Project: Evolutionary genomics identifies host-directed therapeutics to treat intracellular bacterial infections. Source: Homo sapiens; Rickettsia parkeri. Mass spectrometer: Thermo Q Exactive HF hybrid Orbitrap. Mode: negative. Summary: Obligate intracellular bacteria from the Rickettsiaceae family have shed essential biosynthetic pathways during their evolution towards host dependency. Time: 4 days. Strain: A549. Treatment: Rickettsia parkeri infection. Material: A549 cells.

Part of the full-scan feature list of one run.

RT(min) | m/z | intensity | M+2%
7.62 | 1262.7980 | 1.8e5 | -
7.62 | 651.6059 | 1.3e6 | 13
7.62 | 708.5467 | 7.1e5 | 13
7.62 | 942.6791 | 7.0e5 | -
7.62 | 733.6120 | 6.4e5 | -
7.62 | 928.6632 | 4.9e5 | 21
7.62 | 627.5602 | 4.2e5 | 28
7.62 | 657.5811 | 3.9e5 | -
7.62 | 713.6049 | 3.8e5 | -
7.62 | 1135.7877 | 2.2e5 | -
7.62 | 648.5943 | 1.8e5 | -
7.63 | 886.6924 | 1.6e6 | 15
7.63 | 863.6476 | 4.5e5 | -
7.63 | 899.7014 | 3.0e5 | -
7.63 | 968.6976 | 1.9e5 | -
7.64 | 691.5546 | 1.1e6 | -
7.64 | 301.7915 | 3.3e5 | -
7.64 | 911.6964 | 3.0e5 | -
7.65 | 681.5243 | 3.4e5 | -
7.65 | 885.6777 | 3.1e5 | -
7.65 | 897.6805 | 2.3e5 | -
7.65 | 683.5285 | 2.2e5 | -
7.65 | 781.5690 | 1.8e5 | -
7.65 | 898.6993 | 5.9e5 | -
7.65 | 394.2631 | 5.3e5 | -
7.65 | 508.3500 | 4.2e5 | -
7.65 | 734.5593 | 1.9e5 | -
7.66 | 910.6938 | 5.2e5 | -
7.66 | 730.5782 | 3.7e5 | -
7.66 | 702.6069 | 2.8e5 | -
7.67 | 678.6056 | 1.2e6 | -
7.67 | 711.5908 | 1.0e6 | -
7.67 | 880.6817 | 8.1e5 | -
7.67 | 866.6655 | 6.5e5 | -
7.67 | 724.6458 | 6.0e5 | -
7.67 | 896.6777 | 3.5e5 | -
7.67 | 780.5656 | 3.3e5 | -
7.67 | 984.7401 | 2.3e5 | -
7.68 | 727.6202 | 1.6e6 | -
7.68 | 684.5716 | 3.4e5 | -
7.68 | 912.7096 | 3.1e5 | -
7.68 | 824.5804 | 2.9e5 | -
7.68 | 680.5541 | 2.7e5 | -
7.68 | 838.5957 | 8.0e5 | 17
7.68 | 792.5839 | 2.5e5 | -
7.68 | 819.5915 | 2.1e5 | -
7.68 | 857.4056 | 1.9e5 | -
7.69 | 668.5776 | 8.8e5 | -
7.69 | 867.6698 | 3.6e5 | -
7.69 | 367.2441 | 2.9e5 | -
7.69 | 783.3691 | 2.5e5 | -
7.69 | 713.5714 | 2.1e5 | -
7.70 | 692.6214 | 1.6e6 | -
7.70 | 812.6197 | 5.7e5 | -
7.70 | 832.6486 | 5.0e5 | 46
7.70 | 841.5706 | 2.2e5 | -
7.70 | 509.3524 | 2.0e5 | -
7.70 | 920.5998 | 1.9e5 | -
7.71 | 859.6601 | 1.0e6 | -
7.71 | 716.6323 | 4.3e5 | -
7.71 | 938.6896 | 3.4e5 | -
7.71 | 847.6962 | 3.2e5 | -
7.71 | 746.5954 | 3.1e5 | -
7.71 | 786.6023 | 2.8e5 | -
7.71 | 864.6114 | 2.7e5 | -
7.71 | 796.5777 | 3.2e5 | -
7.71 | 953.7026 | 2.8e5 | -
7.71 | 652.5891 | 2.5e5 | -
7.71 | 864.6735 | 2.0e5 | -
7.72 | 669.5804 | 1.2e6 | 16
7.72 | 806.6085 | 9.6e5 | -
7.72 | 882.7080 | 7.4e5 | 16
7.72 | 683.6030 | 7.4e5 | -
7.72 | 679.6061 | 6.7e5 | -
7.72 | 981.7284 | 5.8e5 | 69
7.72 | 889.7198 | 5.2e5 | -
7.72 | 675.6076 | 3.1e5 | -
7.72 | 632.5990 | 2.0e5 | -
7.72 | 862.6373 | 1.8e5 | -
7.73 | 842.6746 | 9.1e5 | -
7.73 | 750.5875 | 5.8e5 | -
7.73 | 967.7122 | 5.4e5 | 22
7.73 | 839.6751 | 2.6e5 | -
7.73 | 796.6661 | 2.6e5 | -
7.73 | 1597.3008 | 2.1e5 | -
7.73 | 642.5617 | 2.0e5 | -
7.74 | 720.6271 | 7.5e5 | -
7.74 | 666.6057 | 5.7e5 | 12
7.74 | 836.6195 | 4.0e5 | -
7.74 | 721.6110 | 4.0e5 | -
7.74 | 825.6822 | 2.9e5 | -
7.74 | 986.7595 | 1.8e5 | -
7.74 | 1571.2845 | 1.8e5 | -
7.74 | 792.4307 | 1.8e5 | -
7.75 | 682.6005 | 1.5e6 | -
7.75 | 1598.3031 | 1.9e5 | -
7.76 | 902.7345 | 2.4e5 | -
7.76 | 958.6811 | 2.2e5 | -
7.76 | 1019.7481 | 1.8e5 | -
7.76 | 687.5584 | 7.5e5 | -
7.76 | 709.5471 | 6.0e5 | -
7.76 | 670.5433 | 1.8e5 | -
7.77 | 717.5687 | 6.7e5 | -
7.77 | 1009.7494 | 5.9e5 | -
7.77 | 673.5423 | 5.3e5 | -
7.77 | 681.5251 | 3.6e5 | 37
7.77 | 619.4625 | 2.0e5 | -
7.77 | 623.5260 | 2.0e5 | -
7.78 | 731.5860 | 7.2e5 | 19
7.78 | 704.6212 | 6.1e5 | -
7.78 | 1032.7579 | 5.8e5 | 26
7.78 | 718.6371 | 5.7e5 | -
7.78 | 851.6655 | 3.3e5 | -
7.78 | 714.5712 | 2.3e5 | -
7.78 | 715.5721 | 1.8e5 | -
7.79 | 888.6708 | 1.4e6 | -
7.79 | 876.6806 | 1.3e6 | 24
7.79 | 708.5449 | 1.1e6 | -
7.79 | 849.6658 | 6.7e5 | -
7.79 | 301.7924 | 6.6e5 | -
7.79 | 310.2025 | 3.8e5 | -
7.79 | 637.5430 | 3.1e5 | -
7.79 | 734.6332 | 3.0e5 | -
7.79 | 706.6304 | 2.8e5 | -
7.79 | 1018.7440 | 2.7e5 | -
7.79 | 897.7199 | 2.2e5 | -
7.79 | 434.3385 | 2.2e5 | -
7.80 | 759.6104 | 7.6e5 | -
7.80 | 748.6503 | 4.3e5 | -
7.80 | 493.3599 | 2.5e5 | -
7.80 | 868.4468 | 2.4e5 | -
7.80 | 273.9788 | 2.1e5 | -
7.80 | 1573.2958 | 1.9e5 | -
7.80 | 972.7371 | 1.8e5 | -
7.80 | 459.3271 | 1.7e5 | -
7.80 | 784.6200 | 7.3e5 | -
7.80 | 730.4131 | 6.4e5 | -
7.80 | 595.5429 | 2.6e5 | -
7.80 | 882.4618 | 2.4e5 | -
7.80 | 581.5271 | 1.8e5 | -
7.81 | 850.6723 | 3.2e5 | -
7.81 | 663.5603 | 1.9e5 | -
7.81 | 689.6263 | 1.9e5 | -
7.82 | 749.6514 | 2.1e5 | -
7.82 | 804.4509 | 6.4e5 | -
7.82 | 785.6263 | 2.9e5 | -
7.82 | 338.1975 | 2.3e5 | -
7.82 | 731.4171 | 2.3e5 | -
7.83 | 790.4353 | 7.1e5 | -
7.83 | 352.2129 | 4.2e5 | -
7.83 | 852.6965 | 3.4e5 | -
7.83 | 738.6267 | 3.0e5 | -
7.83 | 1036.7700 | 2.6e5 | -
7.83 | 226.0902 | 2.0e5 | -
7.83 | 805.6257 | 2.0e5 | -
7.84 | 746.6428 | 1.7e6 | -
7.84 | 903.6897 | 1.2e6 | -
7.84 | 898.6972 | 6.0e5 | -
7.84 | 736.6106 | 3.8e5 | -
7.85 | 776.6036 | 1.0e6 | 28
7.85 | 696.5987 | 3.5e5 | -
7.85 | 805.4536 | 2.7e5 | -
7.85 | 698.5872 | 1.6e6 | -
7.85 | 1082.9186 | 2.1e5 | -
7.85 | 1023.6993 | 2.0e5 | -
7.86 | 954.7221 | 1.1e6 | -
7.86 | 301.7870 | 4.5e5 | -
7.86 | 979.7240 | 2.3e5 | -
7.86 | 937.7066 | 2.1e5 | -
7.86 | 807.4245 | 1.9e5 | -
7.86 | 958.7231 | 1.9e5 | -
7.87 | 900.6778 | 8.8e5 | -
7.87 | 850.6333 | 6.1e5 | -
7.87 | 927.6849 | 4.5e5 | -
7.87 | 221.6758 | 4.1e5 | -
7.87 | 950.7077 | 3.3e5 | -
7.87 | 918.6904 | 3.1e5 | -
7.87 | 997.6938 | 2.3e5 | -
7.87 | 1110.9493 | 2.3e5 | -
7.87 | 221.9267 | 2.3e5 | -
7.87 | 885.6678 | 2.1e5 | -
7.88 | 869.6860 | 1.6e6 | 20
7.88 | 938.6962 | 3.8e5 | -
7.88 | 221.6829 | 3.4e5 | -
7.88 | 742.6582 | 3.2e5 | -
7.88 | 766.6684 | 2.0e5 | -
7.88 | 221.9334 | 1.9e5 | -
7.88 | 986.6616 | 1.4e6 | 26
7.88 | 1036.6885 | 3.1e5 | -
7.88 | 1120.8615 | 2.8e5 | -
7.88 | 222.4194 | 2.3e5 | -
7.88 | 944.7079 | 1.9e5 | -
7.88 | 1138.8567 | 1.8e5 | -
7.89 | 966.6927 | 5.2e5 | -
7.89 | 851.6359 | 4.5e5 | -
7.89 | 984.6802 | 3.0e5 | -
7.89 | 908.6819 | 2.9e5 | -
7.89 | 771.6462 | 2.9e5 | -
7.89 | 779.6162 | 2.2e5 | -
7.89 | 222.4261 | 2.0e5 | -
7.89 | 557.4945 | 2.0e5 | -
7.89 | 639.5565 | 1.8e5 | -
7.90 | 971.6738 | 3.8e5 | -
7.90 | 655.5530 | 3.5e5 | -
7.90 | 465.3268 | 2.4e5 | -
7.90 | 662.4403 | 2.1e5 | -
7.90 | 745.6327 | 9.1e5 | -
7.90 | 824.6204 | 7.2e5 | -
7.90 | 477.4677 | 6.8e5 | -
7.90 | 683.5677 | 2.4e5 | -
7.90 | 989.6622 | 1.9e5 | -
7.91 | 808.6248 | 5.8e5 | 22
7.91 | 1050.7069 | 3.9e5 | -
7.91 | 778.6145 | 3.8e5 | -
7.91 | 641.5357 | 1.8e5 | -
7.92 | 708.5289 | 5.0e5 | -
7.92 | 598.5174 | 2.4e5 | -
7.92 | 561.3039 | 2.3e5 | -
7.92 | 944.6585 | 1.8e5 | -
7.93 | 682.5696 | 8.3e5 | -
7.93 | 1035.7654 | 3.8e5 | -
7.93 | 825.6227 | 3.4e5 | -
7.93 | 1010.7041 | 2.7e5 | -
7.93 | 445.2605 | 1.9e5 | -
7.93 | 702.5687 | 1.9e5 | -
7.93 | 721.6127 | 9.2e5 | -
7.93 | 780.5679 | 6.5e5 | -
7.93 | 940.7054 | 6.1e5 | -
7.93 | 697.6115 | 6.0e5 | -
7.93 | 823.6200 | 5.3e5 | -
7.93 | 996.6901 | 3.1e5 | -
7.93 | 472.2401 | 2.4e5 | -
7.93 | 223.0280 | 2.0e5 | -
7.94 | 684.5434 | 9.9e5 | 16
7.94 | 751.6222 | 8.7e5 | 17
7.94 | 657.5244 | 7.8e5 | 32
7.94 | 626.5483 | 3.5e5 | -
7.94 | 724.6044 | 2.7e5 | -
7.94 | 931.6742 | 2.4e5 | -
7.94 | 722.5596 | 2.3e5 | -
7.95 | 667.5535 | 1.1e6 | -
7.95 | 710.5594 | 5.3e5 | -
7.95 | 683.5409 | 3.6e5 | -
7.95 | 671.5972 | 2.7e5 | -
7.96 | 695.5965 | 1.0e6 | -
7.96 | 664.5539 | 6.2e5 | -
7.96 | 719.5849 | 5.5e5 | -
7.96 | 776.6041 | 3.2e5 | -
7.96 | 641.5853 | 2.9e5 | -
7.96 | 942.7124 | 1.9e5 | -
7.97 | 980.7308 | 2.5e5 | -
7.97 | 664.6189 | 2.2e5 | -
7.98 | 806.5984 | 1.1e6 | -
7.98 | 908.6388 | 6.2e5 | -
7.98 | 901.7427 | 3.6e5 | -
7.99 | 708.6160 | 1.0e6 | -
7.99 | 888.6707 | 4.5e5 | -
7.99 | 964.7078 | 3.0e5 | 72
7.99 | 894.6212 | 2.3e5 | -
7.99 | 737.6503 | 2.2e5 | -
7.99 | 899.6920 | 1.2e6 | -
7.99 | 694.5732 | 5.8e5 | -
7.99 | 638.6109 | 4.4e5 | -
7.99 | 747.6269 | 4.3e5 | -
7.99 | 788.5462 | 4.1e5 | -
7.99 | 788.6388 | 3.2e5 | -
7.99 | 770.6078 | 3.2e5 | -
7.99 | 1062.7837 | 2.1e5 | -
7.99 | 880.7088 | 2.1e5 | -
7.99 | 763.6217 | 1.8e5 | -
7.99 | 741.6374 | 1.8e5 | -
8.00 | 662.6104 | 1.6e6 | -
8.00 | 882.7055 | 1.6e6 | 19
8.00 | 807.6009 | 7.6e5 | -
8.00 | 761.6118 | 6.1e5 | -
8.00 | 978.7233 | 4.5e5 | -
8.00 | 943.7124 | 4.0e5 | -
8.00 | 732.6298 | 3.6e5 | -
8.00 | 1474.2527 | 3.4e5 | 52
8.00 | 624.5954 | 3.0e5 | -
8.00 | 772.3632 | 2.8e5 | -
8.00 | 771.6115 | 2.5e5 | -
8.00 | 940.7998 | 2.5e5 | -
8.00 | 295.2278 | 2.4e5 | -
8.00 | 958.7315 | 2.3e5 | -
8.00 | 958.7913 | 1.8e5 | -
8.00 | 709.9583 | 1.8e5 | -
8.00 | 391.2737 | 1.7e5 | -
8.01 | 894.3718 | 5.0e5 | -
8.01 | 738.6275 | 3.1e5 | -
8.01 | 836.6978 | 2.9e5 | -
8.01 | 885.4370 | 2.8e5 | -
8.01 | 878.6987 | 2.5e5 | -
8.01 | 882.4618 | 2.4e5 | -
8.02 | 693.5721 | 1.2e6 | -
8.02 | 664.6081 | 8.4e5 | -
8.02 | 777.3943 | 7.0e5 | -
8.02 | 1085.7798 | 5.4e5 | 41
8.02 | 879.7048 | 4.1e5 | -
8.02 | 1061.7814 | 3.4e5 | -
8.02 | 796.6247 | 2.5e5 | -
8.02 | 639.6141 | 2.4e5 | -
8.02 | 1330.2135 | 2.2e5 | 69
8.02 | 801.6853 | 2.2e5 | -
8.02 | 760.6088 | 1.3e6 | -
8.02 | 712.6190 | 8.9e5 | -
8.02 | 690.5722 | 7.7e5 | -
8.02 | 786.6305 | 6.3e5 | -
8.02 | 944.7149 | 2.5e5 | -
8.02 | 762.6179 | 2.4e5 | -
8.02 | 912.7699 | 2.4e5 | -
8.02 | 764.6425 | 2.2e5 | -
8.03 | 715.6111 | 5.5e5 | -
8.03 | 957.7284 | 3.6e5 | -
8.03 | 1020.6967 | 3.4e5 | -
8.03 | 970.6685 | 3.0e5 | -
8.03 | 720.6166 | 2.4e5 | -
8.03 | 774.6258 | 2.3e5 | -
8.03 | 941.8017 | 2.0e5 | -
8.04 | 780.3938 | 1.6e6 | 18
8.04 | 301.7882 | 8.3e5 | -
8.04 | 1448.2401 | 3.2e5 | -
8.04 | 895.3748 | 2.8e5 | -
8.04 | 633.3441 | 2.6e5 | -
8.05 | 696.6158 | 1.5e6 | 18
8.05 | 620.5990 | 1.3e6 | 12
8.05 | 686.5862 | 1.3e6 | -
8.05 | 770.3649 | 6.7e5 | -
8.05 | 894.7175 | 5.8e5 | -
8.05 | 733.6000 | 3.5e5 | -
8.05 | 1034.7124 | 3.2e5 | -
8.05 | 393.2954 | 2.6e5 | -
8.05 | 365.3425 | 2.0e5 | -
8.05 | 950.6961 | 2.0e5 | -
8.05 | 1498.2588 | 1.8e5 | -
8.05 | 938.6923 | 1.6e6 | -
8.05 | 301.7968 | 5.8e5 | -
8.05 | 544.4410 | 2.8e5 | -
8.05 | 834.6407 | 2.6e5 | -
8.06 | 924.6767 | 5.9e5 | -
8.06 | 734.5960 | 4.6e5 | -
8.06 | 932.6373 | 4.3e5 | -
8.06 | 722.4268 | 1.9e5 | -
8.07 | 673.6263 | 1.5e6 | 11
8.07 | 687.5900 | 7.4e5 | -
8.07 | 688.5845 | 5.8e5 | -
8.07 | 734.6408 | 3.1e5 | -
8.07 | 712.6420 | 2.7e5 | -
8.07 | 810.5945 | 2.3e5 | -
8.07 | 705.5571 | 2.2e5 | -
8.07 | 764.6026 | 2.1e5 | -
8.07 | 971.6714 | 2.0e5 | -
8.08 | 933.6421 | 3.6e5 | -
8.08 | 807.4257 | 2.3e5 | -
8.09 | 664.6280 | 1.3e6 | 12
8.09 | 704.6325 | 7.9e5 | -
8.09 | 780.5791 | 4.6e5 | -
8.10 | 718.6374 | 1.1e6 | -
8.10 | 985.7498 | 2.9e5 | 30
8.10 | 714.6514 | 1.9e5 | -
8.10 | 640.5819 | 1.8e5 | -
8.10 | 898.6930 | 5.7e5 | -
8.11 | 708.6084 | 9.3e5 | -
8.11 | 969.7298 | 5.9e5 | -
8.11 | 913.7119 | 5.8e5 | -
8.11 | 942.7192 | 4.4e5 | -
8.11 | 756.6643 | 4.1e5 | -
8.11 | 832.6137 | 2.4e5 | -
8.11 | 672.6303 | 2.1e5 | -
8.12 | 956.7181 | 3.0e5 | -
8.13 | 890.6963 | 3.6e5 | -
8.13 | 813.6815 | 2.3e5 | -
8.13 | 868.6065 | 2.1e5 | -
8.13 | 938.7265 | 2.0e5 | -
8.13 | 924.7158 | 1.9e5 | -
8.13 | 872.6761 | 5.0e5 | -
8.13 | 970.7289 | 3.2e5 | -
8.13 | 808.6022 | 2.3e5 | -
8.14 | 731.6551 | 7.7e5 | -
8.14 | 883.6261 | 3.4e5 | -
8.15 | 712.6239 | 3.0e5 | -
8.15 | 715.6230 | 2.7e5 | -
8.15 | 980.7355 | 2.3e5 | -
8.16 | 1011.7653 | 1.1e6 | 25
8.16 | 807.6013 | 7.1e5 | -
8.16 | 882.6233 | 5.3e5 | -
8.18 | 739.6223 | 8.2e5 | 18
8.18 | 1039.7874 | 2.5e5 | -
8.19 | 903.6876 | 1.2e6 | 19
8.19 | 840.6936 | 1.1e6 | 18
8.19 | 848.6770 | 6.0e5 | -
8.19 | 982.7176 | 4.8e5 | 18
8.19 | 968.7006 | 3.0e5 | -
8.19 | 876.6689 | 8.9e5 | 54
8.19 | 862.6932 | 8.1e5 | 16
8.19 | 961.7483 | 2.3e5 | -
8.20 | 915.7298 | 4.9e5 | -
8.20 | 808.6230 | 4.6e5 | -
8.21 | 1037.7809 | 9.2e5 | -
8.22 | 1222.8418 | 2.5e5 | -
